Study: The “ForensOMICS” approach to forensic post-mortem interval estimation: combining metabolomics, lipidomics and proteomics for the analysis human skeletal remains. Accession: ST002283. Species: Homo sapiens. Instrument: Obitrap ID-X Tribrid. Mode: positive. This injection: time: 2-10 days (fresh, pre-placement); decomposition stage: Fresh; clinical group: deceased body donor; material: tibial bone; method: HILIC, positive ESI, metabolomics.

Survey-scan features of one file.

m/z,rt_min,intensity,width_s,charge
836.587,4.00,8.7e4,7,-
709.945,4.00,8.5e4,21,-
843.581,4.00,6.9e4,9,1
437.235,4.00,6.7e4,6,-
888.108,4.00,6.1e4,6,-
371.227,4.00,5.7e4,21,-
611.721,4.00,5.6e4,2,-
273.155,4.00,5.4e4,3,-
453.209,4.00,5.1e4,3,-
300.191,4.00,5.1e4,4,-
784.488,4.00,5.0e4,7,-
274.273,4.00,5.0e4,9,-
295.137,4.00,4.9e4,5,-
577.365,4.01,9.2e4,21,-
857.597,4.01,1.3e5,17,1
255.181,4.01,7.1e4,6,-
749.036,4.01,6.9e4,6,-
764.546,4.02,6.6e4,5,-
546.352,4.02,5.4e4,7,-
382.208,4.02,4.9e4,6,-
103.099,4.04,1.5e5,5,-
280.089,4.04,1.2e5,5,-
581.701,4.04,8.0e4,6,-
258.108,4.05,6.3e4,5,-
282.119,4.05,4.8e4,4,-
614.482,4.06,4.7e4,21,-
101.059,4.08,1.8e5,2,-
158.024,4.09,2.0e5,5,-
203.138,4.10,3.4e5,7,1
555.312,4.10,8.2e4,6,-
153.063,4.11,1.9e5,5,-
141.113,4.11,6.8e4,5,-
328.266,4.11,5.1e4,11,-
114.055,4.12,2.2e5,5,-
161.114,4.12,1.5e5,5,-
143.081,4.12,8.5e4,5,-
544.336,4.12,6.1e4,7,-
112.087,4.12,5.8e4,6,-
118.086,4.13,3.1e5,6,-
173.459,4.13,1.5e5,4,-
160.679,4.13,1.5e5,2,-
159.539,4.13,1.4e5,2,-
160.684,4.13,1.1e5,4,-
159.535,4.13,1.0e5,4,-
304.211,4.13,5.4e4,3,-
268.090,4.15,8.3e4,5,-
822.554,4.15,7.5e4,3,-
144.113,4.15,7.1e4,3,-
924.639,4.15,5.5e4,3,-
612.759,4.16,5.4e4,4,-
292.126,4.17,2.7e5,5,1
300.155,4.17,1.2e5,16,-
581.701,4.17,1.1e5,6,-
536.402,4.17,8.7e4,10,-
597.750,4.17,8.6e4,6,-
328.197,4.17,7.5e4,6,-
538.344,4.17,6.8e4,7,-
732.459,4.17,6.6e4,3,-
624.956,4.17,6.5e4,3,-
385.148,4.17,5.8e4,6,-
464.299,4.17,5.5e4,5,-
430.264,4.17,5.4e4,3,-
582.370,4.17,5.3e4,17,-
569.068,4.17,4.9e4,12,-
548.726,4.18,1.8e5,5,-
792.561,4.19,2.7e5,5,-
709.444,4.19,2.7e5,4,-
690.493,4.19,2.2e5,6,-
821.568,4.19,2.0e5,5,-
753.469,4.19,2.0e5,5,2
592.752,4.19,2.0e5,5,-
508.324,4.19,1.9e5,4,-
687.932,4.19,1.9e5,13,-
550.418,4.19,1.8e5,5,-
621.769,4.19,1.8e5,3,-
555.352,4.19,1.6e5,4,-
567.360,4.19,1.6e5,2,-
552.351,4.19,1.5e5,7,3
836.587,4.19,1.5e5,2,-
775.984,4.19,1.5e5,3,2
568.733,4.19,1.4e5,3,-
797.997,4.19,1.2e5,2,-
565.360,4.19,1.2e5,2,-
700.555,4.19,1.2e5,5,-
656.529,4.19,1.1e5,3,-
607.762,4.19,9.8e4,6,-
622.440,4.19,9.7e4,6,-
441.245,4.19,9.6e4,5,-
612.503,4.19,9.3e4,6,-
666.420,4.19,9.1e4,10,-
424.219,4.19,9.0e4,6,-
594.945,4.19,8.6e4,4,-
311.170,4.19,8.4e4,6,-
113.107,4.19,7.9e4,5,-
424.363,4.19,7.9e4,3,-
841.521,4.19,7.6e4,5,-
173.462,4.19,7.3e4,3,-
729.590,4.19,7.3e4,9,-
666.467,4.19,7.2e4,9,-
384.224,4.19,7.0e4,5,-
614.482,4.19,6.9e4,15,-
597.045,4.19,6.8e4,14,-
510.354,4.19,6.6e4,4,-
467.802,4.19,6.6e4,3,-
466.329,4.19,6.2e4,3,-
685.563,4.19,6.2e4,10,-
150.058,4.19,5.9e4,5,-
597.512,4.19,5.7e4,3,-
379.249,4.19,5.7e4,5,-
668.982,4.19,5.5e4,5,-
437.235,4.19,5.4e4,4,-
994.749,4.19,5.4e4,4,-
385.208,4.19,5.2e4,6,-
539.717,4.19,5.2e4,13,-
249.159,4.19,5.1e4,4,-
363.165,4.19,5.1e4,7,-
428.249,4.19,5.1e4,6,-
584.472,4.19,4.8e4,12,-
393.209,4.19,4.7e4,5,-
133.031,4.21,1.0e5,5,-
139.047,4.24,1.0e5,6,-
160.133,4.24,1.8e5,5,-
524.707,4.25,6.7e4,11,-
158.128,4.25,5.8e4,5,-
489.242,4.25,4.9e4,6,-
144.982,4.26,2.9e5,61,-
145.097,4.26,2.6e5,19,-
669.322,4.26,1.2e5,5,1
156.076,4.26,1.1e5,5,-
607.428,4.26,1.0e5,5,-
583.074,4.26,9.4e4,5,-
351.163,4.26,9.3e4,7,-
506.392,4.26,7.5e4,13,-
467.260,4.26,5.7e4,8,-
337.148,4.26,5.6e4,8,-
329.181,4.26,5.3e4,8,-
315.165,4.26,4.8e4,6,-
880.111,4.27,1.1e5,13,-
312.154,4.27,9.5e4,6,-
378.175,4.27,8.3e4,4,-
322.137,4.28,6.7e4,14,-
356.192,4.28,5.6e4,6,-
124.087,4.29,1.7e5,6,-
721.505,4.29,1.1e5,9,1
583.408,4.29,8.7e4,4,-
865.594,4.29,7.1e4,13,1
567.694,4.29,5.4e4,9,-
511.828,4.30,4.8e4,21,-
508.375,4.31,1.8e5,7,1
357.176,4.31,5.4e4,7,-
184.108,4.31,4.8e4,7,-
158.092,4.32,6.8e4,5,-
470.224,4.32,6.6e4,5,-
240.095,4.33,6.0e4,7,-
252.095,4.34,7.1e4,5,-
518.320,4.35,1.3e5,8,1
128.107,4.36,3.0e5,5,1
137.045,4.36,1.1e5,5,-
651.120,4.36,5.9e4,11,-
305.085,4.36,5.2e4,4,-
115.075,4.40,1.4e5,6,-
201.159,4.40,1.0e5,6,-
132.101,4.41,1.6e5,6,-
307.137,4.41,6.7e4,7,-
279.069,4.42,2.5e5,4,-
343.031,4.42,2.2e5,4,-
278.061,4.42,1.3e5,4,-
281.067,4.42,1.2e5,4,-
345.029,4.42,1.1e5,4,-
285.155,4.42,7.9e4,6,-
100.087,4.42,6.4e4,4,-
463.079,4.42,6.1e4,4,-
371.192,4.43,1.5e5,8,1
297.046,4.43,1.5e5,8,-
173.459,4.43,9.7e4,7,-
269.002,4.43,8.8e4,9,-
192.159,4.43,8.4e4,5,-
305.156,4.43,8.3e4,2,-
433.094,4.43,6.7e4,6,-
762.531,4.43,6.5e4,6,1
489.156,4.43,6.4e4,8,-
500.282,4.43,6.3e4,5,-
405.063,4.43,5.7e4,8,-
393.174,4.43,5.3e4,7,-
471.022,4.43,5.1e4,8,-
318.025,4.43,5.0e4,5,-
381.987,4.43,4.8e4,5,-
892.539,4.43,4.8e4,9,-
267.004,4.46,1.9e5,8,-
155.081,4.46,5.1e4,8,-
484.017,4.47,1.7e5,8,-
239.033,4.47,1.3e5,8,-
469.024,4.47,1.0e5,8,-
299.044,4.47,5.3e4,7,-
237.035,4.48,2.9e5,8,-
482.020,4.48,2.4e5,8,-
183.076,4.48,1.6e5,7,-
200.102,4.48,1.5e5,8,-
221.016,4.48,1.5e5,8,-
223.014,4.48,5.9e4,6,-
300.037,4.48,5.3e4,8,-
128.081,4.49,7.7e4,5,-
286.175,4.49,5.9e4,4,-
770.548,4.51,2.7e5,18,-
836.085,4.51,2.6e5,5,2
271.139,4.51,2.6e5,6,1
535.900,4.51,2.4e5,4,-
563.067,4.51,2.2e5,5,1
621.391,4.51,2.1e5,4,-
592.418,4.51,1.8e5,2,-
772.612,4.51,1.8e5,5,-
494.322,4.51,1.8e5,4,1
858.098,4.51,1.8e5,5,2
709.945,4.51,1.8e5,2,-
665.919,4.51,1.7e5,7,-
822.070,4.51,1.7e5,2,-
843.581,4.51,1.5e5,3,-
419.061,4.51,1.3e5,8,-
534.051,4.51,1.3e5,5,-
616.957,4.51,1.3e5,2,-
329.192,4.51,1.2e5,3,-
580.428,4.51,1.2e5,37,-
817.642,4.51,1.2e5,3,-
705.010,4.51,1.1e5,13,-
438.297,4.51,1.1e5,5,1
636.778,4.51,1.0e5,2,-
565.360,4.51,1.0e5,4,-
568.476,4.51,9.4e4,3,-
170.081,4.51,9.3e4,6,-
456.245,4.51,8.7e4,6,-
923.635,4.51,8.7e4,4,1
651.455,4.51,8.4e4,4,-
316.197,4.51,8.2e4,5,-
863.535,4.51,8.1e4,8,-
625.727,4.51,7.4e4,8,-
261.130,4.51,7.4e4,3,-
511.827,4.51,6.0e4,4,-
169.097,4.51,5.9e4,6,-
555.276,4.51,5.8e4,10,-
309.095,4.51,5.8e4,3,-
888.109,4.51,5.7e4,3,-
713.008,4.51,5.7e4,8,-
701.559,4.51,5.5e4,9,-
546.265,4.51,5.3e4,3,-
469.862,4.51,5.1e4,8,-
566.426,4.51,5.0e4,5,-
253.129,4.51,4.8e4,7,-
597.045,4.51,4.8e4,8,-
197.091,4.52,9.4e4,6,-
146.092,4.54,1.3e5,5,-
342.213,4.54,5.4e4,5,-
182.089,4.55,7.9e4,7,-
181.144,4.55,6.4e4,5,-
203.138,4.56,9.6e4,7,-
143.081,4.56,6.9e4,6,-
329.181,4.58,7.4e4,8,-
557.913,4.59,3.4e5,3,-
904.690,4.59,2.9e5,6,-
173.459,4.59,2.5e5,3,-
836.085,4.59,2.4e5,10,-
816.638,4.59,2.3e5,9,-
778.044,4.59,2.3e5,9,-
948.717,4.59,2.3e5,10,-
643.404,4.59,2.2e5,10,2
572.430,4.59,2.1e5,18,-
721.505,4.59,2.1e5,2,-
482.360,4.59,2.0e5,6,-
857.597,4.59,2.0e5,3,-
731.457,4.59,2.0e5,10,-
992.743,4.59,1.8e5,18,-
482.404,4.59,1.8e5,2,1
799.555,4.59,1.7e5,10,2
582.036,4.59,1.7e5,2,-
533.716,4.59,1.7e5,6,-
523.000,4.59,1.7e5,7,-
797.495,4.59,1.6e5,2,-
879.610,4.59,1.6e5,7,-
508.659,4.59,1.5e5,6,-
822.070,4.59,1.5e5,2,2
249.123,4.59,1.5e5,6,-
577.365,4.59,1.5e5,9,-
526.430,4.59,1.5e5,11,1
596.376,4.59,1.4e5,2,3
622.103,4.59,1.3e5,2,-
876.659,4.59,1.3e5,6,-
841.521,4.59,1.2e5,2,-
621.893,4.59,1.2e5,9,2
964.711,4.59,1.2e5,2,-
489.313,4.59,1.2e5,3,-
483.877,4.59,1.2e5,3,-
478.974,4.59,1.2e5,10,3
433.283,4.59,1.2e5,14,-
638.971,4.59,1.1e5,3,-
552.482,4.59,1.1e5,2,1
389.257,4.59,1.1e5,7,-
397.208,4.59,1.1e5,11,-
902.124,4.59,1.0e5,5,-
371.227,4.59,1.0e5,2,-
773.616,4.59,1.0e5,2,-
666.421,4.59,1.0e5,2,-
533.339,4.59,1.0e5,25,-
553.724,4.59,9.9e4,3,-
339.166,4.59,9.7e4,21,-
556.440,4.59,9.4e4,2,-
506.392,4.59,9.4e4,2,-
445.287,4.59,9.3e4,3,-
921.688,4.59,8.9e4,2,-
512.414,4.59,8.9e4,9,-
708.510,4.59,8.6e4,4,-
524.451,4.59,8.4e4,9,-
624.956,4.59,8.4e4,3,-
496.420,4.59,8.0e4,16,-
332.330,4.59,7.8e4,5,-
776.484,4.59,7.7e4,9,-
784.488,4.59,7.7e4,2,-
524.707,4.59,7.5e4,3,-
945.649,4.59,7.3e4,3,-
636.444,4.59,7.3e4,2,-
195.160,4.59,7.2e4,5,-
351.163,4.59,7.1e4,9,-
848.512,4.59,7.1e4,4,1
886.047,4.59,6.9e4,5,-
665.795,4.59,6.7e4,5,-
539.717,4.59,6.7e4,3,-
274.273,4.59,6.6e4,4,-
569.068,4.59,6.5e4,3,-
436.399,4.59,6.4e4,7,-
653.412,4.59,6.0e4,16,-
641.538,4.59,6.0e4,3,-
519.041,4.59,5.9e4,12,-
312.155,4.59,5.9e4,6,-
910.120,4.59,5.7e4,3,-
189.123,4.59,5.6e4,7,-
598.084,4.59,5.6e4,3,-
640.402,4.59,5.6e4,4,3
864.037,4.59,5.5e4,4,-
657.532,4.59,5.5e4,6,-
453.784,4.59,5.4e4,2,-
600.382,4.59,5.3e4,8,-
663.452,4.59,5.1e4,55,-
543.338,4.59,5.0e4,5,-
284.206,4.59,5.0e4,7,-
700.425,4.59,4.9e4,3,-
600.467,4.59,4.9e4,3,-
128.950,4.59,4.9e4,29,-
173.461,4.63,1.1e5,5,-
281.121,4.63,5.6e4,6,-
735.021,4.63,5.3e4,7,-
242.149,4.63,5.2e4,7,-
136.075,4.63,5.2e4,6,-
144.113,4.64,1.3e5,6,-
814.574,4.65,1.7e5,11,-
602.441,4.65,1.6e5,7,-
244.128,4.65,1.1e5,6,-
422.201,4.65,8.7e4,8,-
469.360,4.65,8.5e4,17,-
553.018,4.65,7.1e4,3,-
760.461,4.65,7.0e4,5,-
400.218,4.65,6.8e4,17,-
626.062,4.65,6.0e4,7,-
798.498,4.65,6.0e4,3,-
284.170,4.65,5.1e4,17,-
266.110,4.66,8.3e4,5,-
134.117,4.66,5.4e4,8,-
581.701,4.67,1.2e5,3,-
585.334,4.67,7.9e4,6,-
550.919,4.67,4.8e4,14,-
158.117,4.67,4.8e4,5,-
181.058,4.67,4.7e4,8,-
170.128,4.68,3.1e5,6,1
151.061,4.70,7.9e4,6,-
365.143,4.71,9.6e4,7,-
199.071,4.71,7.2e4,5,-
238.079,4.72,3.2e5,6,1
494.811,4.72,2.9e5,13,-
471.795,4.72,1.7e5,3,-
377.143,4.72,1.6e5,7,1
216.097,4.72,9.5e4,5,-
343.161,4.72,5.6e4,7,-
512.821,4.72,5.0e4,13,-
355.161,4.73,2.9e5,6,-
761.537,4.74,4.9e4,6,-
326.236,4.74,4.8e4,12,-
363.165,4.76,8.0e4,6,-
292.126,4.76,5.4e4,5,-
777.542,4.77,3.0e5,5,-
491.373,4.77,2.5e5,3,1
283.174,4.77,2.3e5,43,-
709.444,4.77,2.2e5,6,-
537.675,4.77,2.1e5,2,-
599.378,4.77,2.1e5,6,-
300.201,4.77,2.0e5,9,-
753.469,4.77,1.9e5,6,-
682.997,4.77,1.7e5,2,-
552.350,4.77,1.6e5,7,-
607.093,4.77,1.6e5,2,-
329.192,4.77,1.5e5,2,-
820.010,4.77,1.5e5,2,-
173.460,4.77,1.4e5,3,-
226.118,4.77,1.3e5,5,-
